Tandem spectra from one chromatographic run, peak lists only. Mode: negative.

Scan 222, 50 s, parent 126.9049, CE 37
peakList = {126.905: 100, 127.047: 1}

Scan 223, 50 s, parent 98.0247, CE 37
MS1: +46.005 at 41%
peakList = {77.975: 100, 89.503: 32, 98.025: 44}

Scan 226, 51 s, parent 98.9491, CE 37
peakList = {82.954: 4, 98.949: 100}

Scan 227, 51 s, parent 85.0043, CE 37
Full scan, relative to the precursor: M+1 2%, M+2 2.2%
peakList = {57.993: 7, 79.046: 1, 85.004: 100}

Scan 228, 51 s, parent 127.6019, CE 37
peakList = {55.069: 100, 95.082: 95}

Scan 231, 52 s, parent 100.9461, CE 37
peakList = {57.034: 1, 84.951: 4, 100.946: 100}

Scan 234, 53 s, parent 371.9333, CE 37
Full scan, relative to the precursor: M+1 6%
peakList = {126.905: 100}

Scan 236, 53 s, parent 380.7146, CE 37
peakList = {126.905: 100, 380.715: 13}

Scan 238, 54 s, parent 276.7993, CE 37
peakList = {126.905: 100, 276.800: 71}

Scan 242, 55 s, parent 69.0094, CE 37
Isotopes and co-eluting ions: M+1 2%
peakList = {51.007: 3, 51.229: 2, 53.842: 2, 57.899: 2, 58.096: 2, 69.009: 100}

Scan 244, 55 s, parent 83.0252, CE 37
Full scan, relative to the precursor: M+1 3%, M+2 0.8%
peakList = {50.407: 1, 54.345: 1, 59.594: 1, 83.025: 100}

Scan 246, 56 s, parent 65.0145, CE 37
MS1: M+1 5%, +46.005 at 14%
peakList = {64.007: 6, 65.014: 100}

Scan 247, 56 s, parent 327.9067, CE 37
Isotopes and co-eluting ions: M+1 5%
peakList = {126.905: 100}

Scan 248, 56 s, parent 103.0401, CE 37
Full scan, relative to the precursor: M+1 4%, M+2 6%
peakList = {59.014: 100, 60.443: 3, 95.447: 4, 103.040: 6}

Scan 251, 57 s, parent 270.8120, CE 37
peakList = {126.905: 100}

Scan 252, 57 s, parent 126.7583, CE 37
peakList = {126.905: 100}

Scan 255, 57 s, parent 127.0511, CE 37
peakList = {126.905: 100}

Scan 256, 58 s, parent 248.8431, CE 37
peakList = {98.949: 100, 126.905: 13, 248.843: 17}

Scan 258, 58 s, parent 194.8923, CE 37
peakList = {126.905: 100, 194.893: 4}

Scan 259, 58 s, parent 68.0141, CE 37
peakList = {50.003: 81, 68.014: 100}

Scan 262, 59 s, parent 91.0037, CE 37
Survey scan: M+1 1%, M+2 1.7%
peakList = {50.003: 100, 72.698: 95}

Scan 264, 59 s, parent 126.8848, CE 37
peakList = {126.905: 100, 127.049: 1}

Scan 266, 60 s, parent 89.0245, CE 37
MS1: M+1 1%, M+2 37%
peakList = {57.572: 7, 70.673: 8, 89.025: 100}

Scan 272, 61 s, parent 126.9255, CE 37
peakList = {126.905: 100}

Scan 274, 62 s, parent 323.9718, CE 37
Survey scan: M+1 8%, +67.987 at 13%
peakList = {126.905: 100, 251.950: 7, 265.965: 3}

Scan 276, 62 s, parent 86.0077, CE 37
peakList = {57.929: 47, 83.197: 51, 86.008: 100}

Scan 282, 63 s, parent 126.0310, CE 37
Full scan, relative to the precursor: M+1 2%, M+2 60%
peakList = {53.313: 23, 72.220: 27, 73.279: 21, 81.394: 21, 102.295: 25, 126.031: 100}

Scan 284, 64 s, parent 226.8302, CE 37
peakList = {59.957: 2, 99.926: 69, 226.831: 100}

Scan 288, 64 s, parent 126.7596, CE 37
peakList = {126.905: 100, 127.049: 1}

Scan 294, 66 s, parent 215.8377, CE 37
peakList = {52.660: 2, 62.541: 2, 71.695: 6, 115.096: 2, 126.905: 61, 134.222: 2, 163.768: 3, 170.460: 3, 197.331: 3, 215.838: 100}

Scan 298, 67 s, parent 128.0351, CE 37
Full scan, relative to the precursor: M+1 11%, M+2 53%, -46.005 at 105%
peakList = {58.996: 10, 78.152: 10, 82.762: 11, 89.990: 11, 128.035: 100}

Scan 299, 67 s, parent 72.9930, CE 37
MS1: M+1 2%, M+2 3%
peakList = {63.720: 22, 71.481: 22, 72.993: 100}

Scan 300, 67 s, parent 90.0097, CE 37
peakList = {64.232: 8, 64.302: 9, 65.633: 10, 68.007: 9, 79.538: 10, 82.722: 9, 85.359: 8, 90.010: 100}

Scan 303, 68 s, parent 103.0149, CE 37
peakList = {59.014: 100, 70.692: 26}

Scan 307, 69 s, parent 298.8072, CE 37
peakList = {65.276: 12, 72.479: 19, 95.282: 15, 126.905: 100}

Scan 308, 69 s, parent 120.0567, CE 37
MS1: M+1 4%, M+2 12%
peakList = {65.015: 5, 105.033: 4, 120.057: 100}

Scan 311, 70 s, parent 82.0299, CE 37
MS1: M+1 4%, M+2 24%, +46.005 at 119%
peakList = {52.770: 15, 65.998: 21, 82.030: 100}

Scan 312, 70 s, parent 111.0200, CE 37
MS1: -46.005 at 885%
peakList = {51.765: 24, 53.577: 26, 64.019: 38, 70.665: 22, 74.617: 23, 111.020: 100}

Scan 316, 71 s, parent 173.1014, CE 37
peakList = {75.009: 61, 85.030: 42, 85.043: 25, 86.033: 31, 165.880: 28, 173.102: 100}

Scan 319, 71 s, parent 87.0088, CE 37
peakList = {77.365: 59, 87.009: 100}

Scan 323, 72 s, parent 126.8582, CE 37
peakList = {126.905: 100, 127.049: 1}

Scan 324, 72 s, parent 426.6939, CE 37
peakList = {81.348: 4, 103.539: 4, 126.905: 66, 126.996: 5, 127.793: 4, 276.799: 100}

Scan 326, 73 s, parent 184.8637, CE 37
peakList = {71.088: 24, 126.905: 100, 184.864: 37}

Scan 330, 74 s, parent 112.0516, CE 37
peakList = {54.648: 8, 72.346: 11, 105.567: 9, 105.870: 8, 112.052: 100}

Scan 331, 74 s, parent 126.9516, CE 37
peakList = {126.905: 100, 127.049: 1}

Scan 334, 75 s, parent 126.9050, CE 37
peakList = {126.905: 100}

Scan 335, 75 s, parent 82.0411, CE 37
peakList = {63.022: 63, 77.923: 75, 82.041: 100}

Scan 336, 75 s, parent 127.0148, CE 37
peakList = {126.905: 100, 127.049: 1}

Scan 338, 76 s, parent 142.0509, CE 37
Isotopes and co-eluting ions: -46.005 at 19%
peakList = {54.914: 50, 72.081: 100, 116.844: 53}

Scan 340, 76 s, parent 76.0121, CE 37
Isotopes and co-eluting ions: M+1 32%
peakList = {56.194: 12, 76.012: 100}

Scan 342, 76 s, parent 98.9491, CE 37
peakList = {82.954: 4, 98.949: 100}

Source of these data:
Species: Mus musculus
Mass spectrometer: Thermo Q Exactive Plus Orbitrap
Study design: Primary hepatocytes from GLS2 knockout and wild-type mice were compared after a glutamine-free period and 60 min of glutamine resupply. The aim was to find metabolite features altered by GLS2 loss and to test a retention time prediction model for identifying them.
Treatment: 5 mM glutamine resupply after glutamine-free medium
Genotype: GLS2 knockout
Material: primary hepatocytes
Time: 60 min after glutamine
This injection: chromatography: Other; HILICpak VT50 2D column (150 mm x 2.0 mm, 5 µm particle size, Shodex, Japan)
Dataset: GLS2KO vs WT mouse hepatocytes
Accession: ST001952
